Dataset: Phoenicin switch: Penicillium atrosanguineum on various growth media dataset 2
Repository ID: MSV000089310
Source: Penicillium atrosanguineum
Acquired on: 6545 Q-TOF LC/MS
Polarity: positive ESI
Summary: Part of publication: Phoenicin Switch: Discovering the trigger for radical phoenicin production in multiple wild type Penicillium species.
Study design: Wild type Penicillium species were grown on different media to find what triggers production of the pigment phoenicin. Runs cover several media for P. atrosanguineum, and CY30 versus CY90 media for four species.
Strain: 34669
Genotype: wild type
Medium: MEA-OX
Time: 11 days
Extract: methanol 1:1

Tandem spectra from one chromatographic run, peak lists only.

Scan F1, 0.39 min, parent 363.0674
| m/z | rel. int. |
|---|---|
| 44.050 | 203 |
| 44.057 | 62 |
| 59.032 | 506 |
| 101.058 | 296 |
| 139.964 | 154 |
| 147.112 | 239 |
| 157.955 | 427 |
| 157.990 | 181 |
| 182.119 | 362 |
| 189.085 | 161 |
| 210.968 | 306 |
| 216.052 | 246 |
| 223.094 | 90 |
| 234.045 | 347 |
| 260.131 | 229 |
| 273.143 | 268 |
| 278.815 | 276 |
| 322.063 | 732 |
| 327.157 | 179 |
| 363.068 | 999 |

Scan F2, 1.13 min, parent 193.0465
| m/z | rel. int. |
|---|---|
| 56.965 | 119 |
| 70.065 | 90 |
| 111.012 | 103 |
| 137.049 | 87 |
| 138.961 | 34 |
| 149.025 | 120 |
| 150.029 | 73 |
| 166.084 | 223 |
| 167.038 | 62 |
| 168.040 | 90 |
| 175.002 | 189 |
| 184.110 | 76 |
| 193.046 | 999 |

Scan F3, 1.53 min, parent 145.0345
| m/z | rel. int. |
|---|---|
| 55.935 | 51 |
| 56.966 | 29 |
| 62.929 | 37 |
| 62.958 | 52 |
| 62.981 | 999 |
| 71.049 | 37 |
| 73.076 | 20 |
| 81.069 | 58 |
| 103.955 | 107 |
| 104.008 | 909 |
| 123.978 | 27 |

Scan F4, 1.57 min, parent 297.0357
| m/z | rel. int. |
|---|---|
| 56.966 | 486 |
| 70.062 | 595 |
| 91.054 | 999 |
| 96.046 | 792 |
| 103.054 | 216 |
| 110.058 | 588 |
| 110.082 | 91 |
| 117.032 | 931 |
| 120.080 | 502 |
| 128.062 | 240 |
| 129.016 | 679 |
| 160.047 | 886 |
| 163.121 | 295 |
| 185.007 | 75 |
| 185.106 | 312 |
| 191.116 | 653 |
| 207.089 | 642 |
| 207.139 | 53 |
| 240.149 | 274 |

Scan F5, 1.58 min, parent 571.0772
| m/z | rel. int. |
|---|---|
| 269.148 | 37 |
| 285.143 | 16 |
| 287.159 | 68 |
| 297.036 | 999 |
| 298.040 | 11 |
| 459.242 | 88 |
| 553.060 | 42 |
| 553.283 | 45 |
| 571.070 | 180 |

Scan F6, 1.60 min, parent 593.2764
| m/z | rel. int. |
|---|---|
| 70.065 | 219 |
| 112.075 | 147 |
| 114.053 | 80 |
| 136.037 | 175 |
| 153.050 | 82 |
| 180.062 | 198 |
| 181.131 | 98 |
| 203.113 | 122 |
| 221.125 | 215 |
| 225.122 | 85 |
| 235.126 | 85 |
| 269.148 | 480 |
| 291.130 | 999 |
| 307.126 | 403 |
| 309.141 | 503 |
| 325.136 | 888 |
| 433.083 | 146 |
| 445.085 | 204 |
| 461.080 | 84 |
| 473.083 | 82 |
| 489.073 | 191 |
| 593.279 | 96 |

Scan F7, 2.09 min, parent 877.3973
| m/z | rel. int. |
|---|---|
| 135.055 | 80 |
| 178.046 | 107 |
| 180.062 | 85 |
| 186.222 | 78 |
| 215.062 | 104 |
| 267.130 | 149 |
| 291.131 | 371 |
| 307.124 | 482 |
| 325.136 | 150 |
| 463.210 | 83 |
| 497.219 | 76 |
| 557.257 | 116 |
| 575.267 | 530 |
| 576.271 | 92 |
| 591.263 | 209 |
| 593.238 | 473 |
| 593.278 | 420 |
| 609.271 | 999 |
| 611.251 | 171 |
| 702.285 | 89 |
| 831.365 | 130 |
| 849.383 | 151 |

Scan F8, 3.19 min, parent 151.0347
| m/z | rel. int. |
|---|---|
| 66.018 | 625 |
| 68.982 | 320 |
| 105.956 | 11 |
| 109.961 | 93 |
| 110.008 | 999 |

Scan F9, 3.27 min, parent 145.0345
| m/z | rel. int. |
|---|---|
| 55.933 | 118 |
| 62.929 | 101 |
| 62.981 | 999 |
| 63.082 | 28 |
| 69.033 | 12 |
| 72.937 | 33 |
| 99.043 | 32 |
| 103.955 | 88 |
| 104.008 | 420 |

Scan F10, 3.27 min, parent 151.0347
| m/z | rel. int. |
|---|---|
| 66.018 | 414 |
| 67.935 | 10 |
| 68.982 | 482 |
| 69.932 | 36 |
| 80.991 | 52 |
| 82.013 | 43 |
| 105.956 | 12 |
| 109.962 | 58 |
| 110.008 | 999 |
| 110.123 | 37 |
| 110.973 | 40 |
| 122.974 | 18 |
